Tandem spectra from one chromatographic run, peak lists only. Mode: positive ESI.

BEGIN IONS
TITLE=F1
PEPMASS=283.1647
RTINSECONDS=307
81.076 11
95.091 13
105.073 12
133.106 12
145.105 18
147.122 11
159.122 15
187.110 17
197.114 11
200.119 22
203.107 12
205.117 11
206.119 44
215.124 69
224.129 100
233.133 26
269.113 11
271.126 12
END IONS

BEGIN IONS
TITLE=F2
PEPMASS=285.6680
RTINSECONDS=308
81.076 13
105.075 15
107.091 11
119.090 15
133.105 12
159.122 23
161.136 18
187.109 16
191.110 15
196.102 11
197.111 11
200.118 17
206.119 52
215.124 80
224.129 100
233.134 41
269.108 11
271.125 13
END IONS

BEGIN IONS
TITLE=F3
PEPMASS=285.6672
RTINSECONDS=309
81.076 11
95.090 13
105.076 15
119.091 11
145.106 13
147.121 11
159.122 19
196.099 15
200.118 15
205.109 19
206.118 46
214.115 15
215.123 73
223.120 19
224.129 100
232.126 20
233.134 31
241.132 10
END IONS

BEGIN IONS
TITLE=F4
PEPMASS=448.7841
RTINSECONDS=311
124.081 28
140.112 20
147.122 10
159.121 16
161.136 8
195.142 7
253.192 11
337.255 7
353.249 7
355.265 34
356.268 9
373.276 7
411.223 13
429.233 37
430.234 10
445.228 15
446.272 16
447.242 100
END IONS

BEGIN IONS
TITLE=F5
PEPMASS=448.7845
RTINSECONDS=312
124.081 100
140.112 79
141.114 10
145.106 9
147.122 14
149.138 7
159.122 12
161.136 7
253.194 44
254.200 10
355.266 30
356.269 10
411.226 12
429.235 34
430.237 9
445.225 11
446.269 47
447.245 91
END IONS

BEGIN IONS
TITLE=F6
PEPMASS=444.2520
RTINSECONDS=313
94.070 4
120.087 6
122.065 18
123.069 3
124.081 44
125.084 4
138.096 100
139.099 8
140.112 41
207.153 19
233.167 4
235.147 8
251.179 42
252.182 8
253.195 13
279.175 6
355.265 4
444.251 19
END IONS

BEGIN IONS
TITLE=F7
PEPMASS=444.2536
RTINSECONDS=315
122.063 9
124.081 35
124.117 7
133.107 10
138.096 100
139.101 8
140.112 32
149.101 11
207.154 21
251.180 51
252.184 10
253.195 12
335.195 11
336.196 14
353.208 7
354.206 7
428.250 10
444.253 22
END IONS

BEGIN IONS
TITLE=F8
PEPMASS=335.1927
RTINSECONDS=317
93.077 7
95.092 6
105.077 4
109.108 4
110.980 4
121.107 5
123.049 5
131.089 4
133.056 4
147.123 6
149.135 6
161.136 4
249.113 5
263.098 4
277.125 5
292.133 4
317.181 30
335.192 100
END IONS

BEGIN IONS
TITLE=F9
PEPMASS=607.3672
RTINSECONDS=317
124.043 3
180.107 2
277.220 2
289.156 2
467.248 3
468.221 2
480.241 2
485.258 6
486.259 2
487.275 3
510.260 2
535.348 20
536.354 7
565.220 3
585.252 3
605.239 2
605.344 4
607.367 100
END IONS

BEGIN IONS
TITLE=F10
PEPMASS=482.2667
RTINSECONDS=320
86.102 4
158.101 11
160.080 5
169.138 4
176.112 25
188.147 10
241.159 3
245.167 4
279.174 3
289.195 22
290.198 6
317.182 24
318.188 5
335.192 100
336.195 15
337.199 3
353.201 56
354.206 10
END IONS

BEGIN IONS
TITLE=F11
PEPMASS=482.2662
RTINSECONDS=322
86.101 2
158.101 4
176.111 9
177.114 2
188.146 4
241.158 8
245.167 3
279.172 2
289.194 10
290.198 2
317.182 24
318.185 4
335.192 100
336.195 16
337.198 3
353.202 60
354.205 10
END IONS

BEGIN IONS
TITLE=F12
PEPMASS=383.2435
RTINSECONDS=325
72.088 9
95.091 10
135.085 12
147.085 9
149.100 9
151.080 30
163.080 30
165.096 10
247.208 9
275.202 14
292.232 14
346.278 37
347.283 11
350.309 55
363.304 30
367.334 31
381.269 11
383.243 100
END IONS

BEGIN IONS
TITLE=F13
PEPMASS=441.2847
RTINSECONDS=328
119.090 3
147.121 4
148.010 3
149.100 12
149.135 5
159.121 6
175.122 3
189.130 4
301.157 13
317.181 26
335.192 100
336.192 15
337.201 6
353.203 65
354.204 11
424.181 3
439.276 5
441.283 67
END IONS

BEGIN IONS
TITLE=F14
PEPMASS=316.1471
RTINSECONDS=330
95.091 5
120.086 7
121.095 6
124.081 14
138.095 7
149.101 6
159.119 4
166.092 7
178.062 5
180.106 100
181.109 11
196.069 10
204.036 10
222.048 33
240.058 40
241.061 5
242.072 5
258.070 16
END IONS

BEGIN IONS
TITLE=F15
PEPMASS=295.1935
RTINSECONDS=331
93.077 4
95.091 4
105.076 3
119.089 3
121.107 4
123.049 100
124.052 9
137.063 7
149.064 4
154.080 8
163.080 6
166.095 3
174.096 12
191.066 4
203.116 12
232.136 5
249.189 6
277.184 7
END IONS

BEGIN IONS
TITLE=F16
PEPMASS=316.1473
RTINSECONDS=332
120.087 8
121.094 7
124.081 11
138.096 11
178.057 7
180.106 100
181.108 10
196.068 8
204.039 8
206.054 11
214.079 6
222.046 19
224.062 13
225.065 4
240.057 38
241.065 4
242.074 19
258.069 15
END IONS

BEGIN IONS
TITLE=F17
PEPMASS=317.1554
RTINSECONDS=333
120.086 5
121.095 4
124.080 12
138.096 8
178.059 8
180.106 100
181.110 13
196.068 7
204.036 9
206.053 10
214.080 4
222.048 18
224.063 19
236.060 3
240.059 36
241.061 5
242.074 15
258.068 15
END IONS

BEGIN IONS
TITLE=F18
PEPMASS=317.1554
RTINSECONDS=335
120.086 7
124.082 7
133.107 6
137.064 8
138.096 11
147.122 7
162.093 6
180.106 100
181.110 14
196.067 6
204.036 8
206.053 12
214.080 6
222.046 20
224.064 20
240.060 37
242.073 22
258.068 11
END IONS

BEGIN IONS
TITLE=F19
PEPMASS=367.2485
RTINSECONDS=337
72.087 6
91.059 6
93.074 6
95.093 12
119.090 9
121.105 7
147.123 6
159.122 6
330.283 6
348.303 9
365.233 18
365.266 63
367.249 100
END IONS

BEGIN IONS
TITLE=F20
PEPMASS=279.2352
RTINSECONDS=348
81.076 24
91.060 33
93.076 35
95.091 48
105.074 23
107.091 40
109.107 44
119.090 26
121.107 19
130.050 22
135.121 35
147.120 38
161.136 26
177.091 32
197.106 28
217.078 18
225.136 100
271.125 24
END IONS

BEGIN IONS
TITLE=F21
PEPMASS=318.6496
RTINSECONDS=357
105.075 10
119.091 10
133.105 9
147.122 11
192.039 9
202.021 21
210.048 15
220.031 22
228.057 9
238.041 27
246.012 22
254.038 18
254.206 9
256.053 23
264.022 47
282.031 100
283.038 13
300.041 15
END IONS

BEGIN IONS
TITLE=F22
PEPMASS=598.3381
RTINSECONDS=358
145.104 3
146.064 8
162.059 100
163.063 10
190.054 52
191.058 7
199.153 2
208.064 90
209.068 9
227.148 3
245.157 4
261.189 2
337.255 3
355.266 59
356.269 18
357.271 2
462.266 2
END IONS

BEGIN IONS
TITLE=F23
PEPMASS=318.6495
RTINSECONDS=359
105.076 10
107.090 11
133.105 11
145.106 12
159.121 11
199.150 12
202.022 18
210.048 16
220.033 22
222.009 18
228.058 13
238.042 28
246.009 19
256.052 30
264.021 40
282.032 100
283.034 14
300.041 12
END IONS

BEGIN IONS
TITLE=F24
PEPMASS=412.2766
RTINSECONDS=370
95.092 10
107.091 10
121.106 12
133.106 9
135.121 15
147.121 13
149.137 13
161.138 12
163.153 9
175.153 9
195.143 8
215.183 13
247.173 17
261.190 8
275.204 8
357.282 100
358.286 25
395.230 9
END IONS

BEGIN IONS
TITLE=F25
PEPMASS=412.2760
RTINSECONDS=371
119.091 10
133.106 11
135.122 19
147.122 14
149.137 11
161.137 18
163.152 8
175.152 10
195.144 10
215.183 11
221.159 10
243.215 9
247.173 18
261.189 8
275.203 10
357.282 100
358.285 23
395.228 11
END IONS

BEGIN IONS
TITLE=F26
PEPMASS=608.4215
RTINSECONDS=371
215.183 4
339.271 4
357.282 100
358.286 27
359.290 4
402.264 5
410.262 5
411.267 6
413.238 4
429.233 7
431.248 14
432.253 5
447.243 27
448.246 6
449.259 37
450.261 9
465.254 6
467.270 14
END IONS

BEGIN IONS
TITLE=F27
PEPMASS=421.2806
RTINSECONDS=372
95.092 5
121.107 10
131.092 5
133.103 10
135.121 11
147.121 9
149.101 100
150.102 6
151.079 8
159.121 9
161.136 16
175.117 5
189.130 15
203.147 11
301.139 5
355.231 5
357.280 13
411.205 8
END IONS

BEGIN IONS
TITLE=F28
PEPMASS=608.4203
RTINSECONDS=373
221.159 5
339.270 5
357.281 100
358.284 27
359.287 5
402.263 5
411.270 6
413.240 4
429.234 7
431.248 15
432.254 5
447.244 27
448.247 8
449.258 38
450.262 11
465.256 6
467.269 16
468.275 4
END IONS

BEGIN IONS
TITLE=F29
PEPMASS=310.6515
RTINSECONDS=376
95.091 8
133.106 9
145.106 10
147.122 9
186.027 15
199.153 9
202.022 17
204.036 19
220.033 31
222.048 20
227.181 8
230.016 26
238.042 41
240.058 24
248.027 58
266.037 100
267.039 13
284.047 12
END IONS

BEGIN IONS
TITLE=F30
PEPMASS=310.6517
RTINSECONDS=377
123.048 19
133.105 10
145.106 13
147.123 11
159.121 9
186.027 18
202.021 22
204.037 17
220.032 33
222.047 21
230.016 24
238.042 41
240.059 25
248.027 53
249.029 7
266.037 100
267.040 10
284.048 11
END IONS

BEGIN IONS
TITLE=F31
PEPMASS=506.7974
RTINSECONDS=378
146.064 9
159.122 9
230.016 20
245.158 11
248.026 50
249.029 9
266.037 83
267.041 9
284.046 12
355.266 100
356.269 33
357.282 62
413.236 8
429.233 14
431.245 12
447.244 25
449.259 25
465.253 15
END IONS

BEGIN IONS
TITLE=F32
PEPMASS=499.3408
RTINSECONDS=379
109.105 1
333.244 2
355.269 1
433.283 1
461.295 3
461.796 2
479.313 1
496.317 1
497.215 1
497.324 32
497.804 4
499.341 100
END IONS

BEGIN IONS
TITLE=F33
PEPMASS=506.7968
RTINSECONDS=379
147.122 11
149.101 11
230.015 12
248.026 50
266.038 100
267.039 17
355.267 83
356.267 17
357.280 52
358.287 21
411.223 12
429.229 12
431.251 11
447.243 19
449.257 34
450.264 12
465.252 14
505.291 11
END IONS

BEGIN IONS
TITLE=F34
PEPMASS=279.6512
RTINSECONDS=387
81.076 13
86.100 19
95.091 15
104.112 47
112.997 27
118.927 17
125.005 34
136.937 27
149.018 15
154.945 25
162.950 25
172.956 24
180.963 21
184.078 100
190.968 14
198.972 19
210.970 14
216.982 19
END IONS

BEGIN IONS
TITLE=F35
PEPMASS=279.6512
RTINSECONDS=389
86.102 20
104.113 59
105.076 11
107.090 11
112.997 29
125.004 18
131.006 18
136.936 32
149.019 11
154.944 17
162.951 16
172.954 18
180.962 14
184.078 100
198.971 21
210.972 12
216.981 21
228.983 23
END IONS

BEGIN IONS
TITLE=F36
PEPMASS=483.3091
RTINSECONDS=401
93.076 2
123.122 2
149.101 4
184.079 2
308.304 3
309.303 3
327.195 4
333.241 7
335.197 3
389.199 2
397.273 10
398.270 3
407.193 3
425.223 3
441.348 3
446.290 7
463.272 3
481.331 100
END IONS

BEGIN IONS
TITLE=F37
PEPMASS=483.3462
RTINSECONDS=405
95.090 1
121.106 1
149.102 1
159.119 1
308.300 1
313.275 1
333.247 1
339.285 1
340.304 1
350.241 1
463.287 1
464.297 1
465.334 1
480.271 2
481.297 7
481.329 12
483.346 100
END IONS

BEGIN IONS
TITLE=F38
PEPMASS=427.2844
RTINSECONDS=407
95.093 1
119.091 1
121.105 1
135.123 1
149.101 18
150.103 1
175.116 2
189.132 8
190.135 2
191.111 1
203.147 2
337.211 4
338.212 1
355.219 4
356.225 2
425.265 1
425.342 1
427.284 100
END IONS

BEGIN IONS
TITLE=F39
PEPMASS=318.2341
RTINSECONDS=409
81.076 100
95.090 75
105.076 58
109.105 55
131.090 48
133.106 51
149.138 68
169.055 48
175.155 59
203.067 64
229.076 54
END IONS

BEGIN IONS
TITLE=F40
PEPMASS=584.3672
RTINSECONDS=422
103.081 3
117.096 2
131.075 13
133.094 3
135.122 2
181.082 3
201.100 2
214.052 2
230.121 2
259.138 3
288.163 2
299.140 4
327.191 3
548.354 23
548.859 20
549.359 6
549.864 2
584.367 100
END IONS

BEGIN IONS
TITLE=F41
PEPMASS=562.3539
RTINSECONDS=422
131.076 14
192.069 2
201.100 2
230.120 5
253.196 2
259.141 3
288.163 1
353.244 2
371.259 1
491.304 2
526.344 25
526.845 20
527.345 6
527.796 2
527.845 3
559.344 2
560.367 2
562.353 100
END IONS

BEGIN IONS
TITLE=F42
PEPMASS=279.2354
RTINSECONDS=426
79.059 48
81.075 78
93.074 56
95.092 100
97.069 56
97.105 27
105.076 68
107.091 60
109.106 76
119.091 26
121.106 64
123.122 45
133.105 65
137.135 26
149.026 49
161.139 26
225.189 36
END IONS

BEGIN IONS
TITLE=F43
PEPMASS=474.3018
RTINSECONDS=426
109.105 3
119.092 2
131.076 8
133.105 3
149.104 5
161.136 2
165.096 5
188.151 3
194.111 3
201.103 5
230.125 3
259.139 6
281.144 3
438.292 40
438.791 17
439.295 6
451.276 2
474.301 100
END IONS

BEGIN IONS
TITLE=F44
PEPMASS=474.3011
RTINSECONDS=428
123.121 2
131.077 4
159.122 3
165.096 7
173.138 2
174.098 2
181.084 3
189.129 2
194.112 3
201.100 4
223.129 3
230.119 3
307.146 2
389.256 2
438.292 36
438.790 17
439.296 7
474.300 100
END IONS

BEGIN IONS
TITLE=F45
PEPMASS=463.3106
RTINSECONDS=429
103.080 8
131.075 19
135.122 8
149.099 8
149.134 6
151.080 100
152.082 10
163.156 4
191.113 12
433.263 15
451.274 12
452.276 5
461.274 6
END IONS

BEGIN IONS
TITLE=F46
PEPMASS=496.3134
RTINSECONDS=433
119.093 2
124.045 2
135.122 2
155.017 3
203.098 2
289.138 2
331.175 5
389.221 4
449.252 2
451.278 2
460.303 4
460.802 3
467.310 7
479.348 2
493.283 2
494.303 2
494.375 3
496.314 100
END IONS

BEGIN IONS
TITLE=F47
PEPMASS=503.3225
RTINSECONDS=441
131.076 7
149.137 2
175.131 1
181.078 2
201.099 2
223.136 2
230.124 2
339.224 2
457.285 1
467.311 40
467.814 26
468.316 11
468.817 2
475.314 2
500.386 4
501.310 3
501.353 4
503.322 100
END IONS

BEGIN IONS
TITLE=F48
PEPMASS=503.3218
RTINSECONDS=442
103.080 1
117.095 2
121.109 1
131.075 6
174.095 1
181.086 2
201.104 3
230.121 4
345.192 1
390.260 2
457.302 2
461.266 1
467.311 38
467.812 23
468.315 8
500.379 2
501.354 2
503.323 100
END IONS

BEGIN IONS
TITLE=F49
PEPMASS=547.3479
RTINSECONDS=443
103.044 1
104.113 2
117.096 1
184.078 2
313.204 1
317.159 1
375.199 1
433.242 2
434.243 1
487.282 1
488.278 1
491.280 1
505.322 1
511.337 1
518.350 2
519.353 1
545.358 1
547.348 100
END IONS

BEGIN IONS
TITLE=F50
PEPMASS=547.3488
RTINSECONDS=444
103.045 2
104.110 2
117.095 2
157.124 1
175.138 2
184.076 6
236.081 1
375.204 2
433.242 1
487.285 3
511.338 3
518.348 2
518.849 2
519.332 2
523.339 2
544.347 1
545.363 2
547.349 100
END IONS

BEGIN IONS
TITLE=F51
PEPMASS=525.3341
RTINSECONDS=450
104.112 7
117.096 2
184.076 22
331.175 2
389.219 3
447.260 3
483.378 3
496.334 7
496.832 4
505.302 3
522.321 7
523.322 3
525.337 100
END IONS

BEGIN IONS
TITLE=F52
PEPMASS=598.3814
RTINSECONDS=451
103.080 1
117.096 4
131.075 7
161.137 1
175.137 2
201.104 2
279.234 2
299.261 2
547.335 1
562.370 12
562.875 7
563.377 3
569.369 1
569.879 2
595.348 1
598.383 100
END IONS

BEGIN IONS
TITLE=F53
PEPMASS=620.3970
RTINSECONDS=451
99.085 3
117.097 3
131.073 5
175.138 3
230.120 2
321.245 9
371.214 2
405.214 2
540.005 2
558.021 2
584.383 7
584.887 6
585.390 3
591.388 3
591.893 2
617.438 1
618.440 2
620.394 100
END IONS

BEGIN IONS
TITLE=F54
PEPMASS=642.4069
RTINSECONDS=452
87.050 2
117.096 4
131.076 3
157.131 2
175.137 2
233.188 2
279.232 2
343.224 2
391.196 2
449.235 2
606.402 5
606.915 2
607.403 2
613.395 2
613.916 2
624.369 2
639.409 2
642.409 100
END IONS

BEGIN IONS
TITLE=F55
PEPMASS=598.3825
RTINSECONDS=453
103.044 2
117.096 5
131.076 1
175.139 2
361.182 1
371.242 1
419.226 1
457.326 1
463.277 1
477.262 1
562.369 3
562.875 3
569.377 1
569.883 1
570.391 1
593.352 1
594.352 1
598.383 100
END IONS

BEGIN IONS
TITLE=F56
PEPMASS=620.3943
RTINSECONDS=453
103.046 2
117.096 4
131.074 1
175.137 4
313.197 1
321.243 4
333.250 1
389.257 2
463.250 1
521.296 1
540.017 2
579.344 1
584.383 3
584.885 1
591.392 2
617.357 1
617.399 2
620.396 100
END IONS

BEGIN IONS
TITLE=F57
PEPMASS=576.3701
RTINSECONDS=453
87.049 1
99.088 1
103.043 2
117.096 4
118.099 1
131.076 3
161.086 1
175.138 4
193.117 1
201.100 1
433.245 1
540.358 4
540.862 3
541.363 2
547.367 2
547.865 2
573.353 1
576.369 100
END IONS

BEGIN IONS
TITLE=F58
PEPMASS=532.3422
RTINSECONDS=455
117.095 2
131.074 9
175.138 1
201.099 2
230.121 2
288.161 1
345.189 1
496.332 52
496.834 26
497.334 8
497.838 2
505.335 1
529.349 1
530.351 2
532.342 100
END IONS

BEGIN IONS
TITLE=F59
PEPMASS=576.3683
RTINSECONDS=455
103.046 2
108.091 1
117.096 3
133.093 1
157.126 1
175.136 2
233.178 1
317.157 1
375.199 2
433.243 2
491.288 2
540.361 1
540.860 1
547.366 3
548.366 1
549.326 1
573.338 1
576.369 100
END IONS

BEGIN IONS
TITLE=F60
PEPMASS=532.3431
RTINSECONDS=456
103.083 1
107.093 1
117.094 2
131.074 6
175.138 1
403.232 2
461.272 1
467.316 1
487.327 1
496.234 1
496.272 2
496.332 40
496.835 22
497.334 9
497.832 1
498.348 1
519.317 2
532.343 100
END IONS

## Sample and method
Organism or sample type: Mus musculus
MS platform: impact
Study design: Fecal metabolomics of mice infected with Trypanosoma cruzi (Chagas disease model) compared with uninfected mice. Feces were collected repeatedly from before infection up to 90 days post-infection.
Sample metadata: health: Chagas disease (infected); infection phase: post; time: day 64 post-infection; material: feces; latitude and longitude as deposited: 32.84 N, 117.26 W; method: LC-MS C18 positive ESI, maXis Impact; treatment: Trypanosoma cruzi infection (CL+Luc); extract: 50% methanol
